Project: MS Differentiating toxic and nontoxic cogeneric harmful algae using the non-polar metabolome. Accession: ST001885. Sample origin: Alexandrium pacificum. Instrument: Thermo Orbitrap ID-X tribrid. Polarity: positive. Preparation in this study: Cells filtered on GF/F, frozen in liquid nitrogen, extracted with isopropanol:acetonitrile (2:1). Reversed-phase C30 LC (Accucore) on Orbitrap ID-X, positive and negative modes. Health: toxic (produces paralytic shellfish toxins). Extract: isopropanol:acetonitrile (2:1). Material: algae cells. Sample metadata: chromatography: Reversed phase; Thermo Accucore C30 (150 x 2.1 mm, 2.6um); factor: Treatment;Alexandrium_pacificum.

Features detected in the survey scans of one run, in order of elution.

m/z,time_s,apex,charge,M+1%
1000.739,429,9.9e5,1,58
932.734,429,8.9e5,-,-
1493.153,429,8.3e5,-,-
768.708,429,7.8e5,1,53
1092.880,429,5.8e5,-,-
936.766,429,3.5e6,1,59
1096.852,429,2.7e6,1,84
948.786,429,2.5e6,1,65
859.722,429,1.9e6,-,-
824.677,429,1.9e6,1,52
1545.184,429,1.1e6,1,104
1032.880,429,1.0e6,1,53
764.656,429,1.0e6,1,36
748.645,429,9.2e5,1,55
977.742,429,6.2e5,1,78
1857.397,429,5.8e5,1,115
1807.382,429,5.8e5,1,107
942.776,429,5.8e5,-,-
848.677,430,3.7e6,1,52
891.647,430,3.6e6,1,78
865.632,430,2.7e6,1,67
916.722,430,1.3e6,-,-
929.764,430,1.2e6,-,-
1006.843,430,1.2e6,1,57
982.750,430,1.1e6,1,62
862.747,430,9.2e5,-,-
841.690,430,8.7e5,1,41
995.701,430,8.5e5,-,-
1756.354,430,6.4e5,1,82
882.755,430,6.0e5,-,-
1705.333,430,5.7e5,1,131
1299.032,430,5.7e5,1,73
798.661,430,2.4e6,1,56
718.635,430,1.3e6,1,70
920.734,430,9.3e5,1,47
1729.335,430,8.6e5,1,104
458.420,430,6.3e5,-,-
918.755,430,6.2e5,-,-
1601.999,430,6.0e5,1,96
963.784,430,5.6e5,-,-
888.765,431,1.7e6,1,66
1393.122,431,1.3e6,1,81
746.609,431,8.5e5,1,40
782.666,431,7.8e5,1,65
954.776,432,2.3e6,1,61
838.750,432,2.0e6,1,55
928.760,432,2.0e6,-,-
976.760,432,7.7e5,-,-
959.732,432,5.6e5,-,-
992.770,432,2.5e6,1,98
865.690,432,1.3e6,-,-
864.765,432,8.3e5,1,64
710.630,432,5.7e5,-,-
1912.447,433,7.8e5,1,61
868.709,433,6.0e5,-,-
1419.138,433,4.0e6,1,92
1042.786,433,3.1e6,1,79
1445.153,433,3.1e6,1,107
926.724,433,2.2e6,1,71
1962.463,433,1.1e6,-,-
790.671,433,1.1e6,1,50
906.776,433,5.4e5,-,-
922.771,434,2.9e6,1,57
913.769,434,1.8e6,-,-
992.849,434,1.7e6,1,62
917.721,434,1.2e6,1,56
1229.346,434,9.4e5,1,98
1006.865,434,8.5e5,1,85
736.645,434,7.9e5,1,36
1002.755,434,7.5e5,-,-
1070.817,434,6.5e5,1,58
843.648,434,4.0e6,1,43
860.734,434,3.3e6,1,59
866.723,434,2.2e6,1,65
1835.413,434,7.1e5,1,153
743.633,434,6.4e5,-,-
1841.372,434,5.4e5,-,-
721.578,435,1.4e6,1,49
744.654,435,1.3e6,1,47
1885.428,435,8.2e5,1,114
772.685,435,7.5e5,-,-
1471.168,435,6.8e5,-,-
1684.353,435,6.0e5,-,-
944.828,435,5.1e5,1,58
850.692,435,3.9e6,-,-
916.739,435,3.7e6,1,83
867.647,435,3.0e6,-,-
868.651,435,2.8e6,1,20
900.708,435,2.1e6,1,66
1733.366,435,1.2e6,1,141
1709.364,435,1.1e6,1,100
896.734,435,8.8e5,1,55
930.812,435,8.5e5,-,-
852.699,435,7.9e5,-,-
943.736,435,6.4e5,-,-
882.719,435,5.5e5,1,85
938.781,436,3.5e6,1,65
1759.381,436,1.7e6,1,84
842.693,436,5.3e5,-,-
906.812,437,1.6e6,1,62
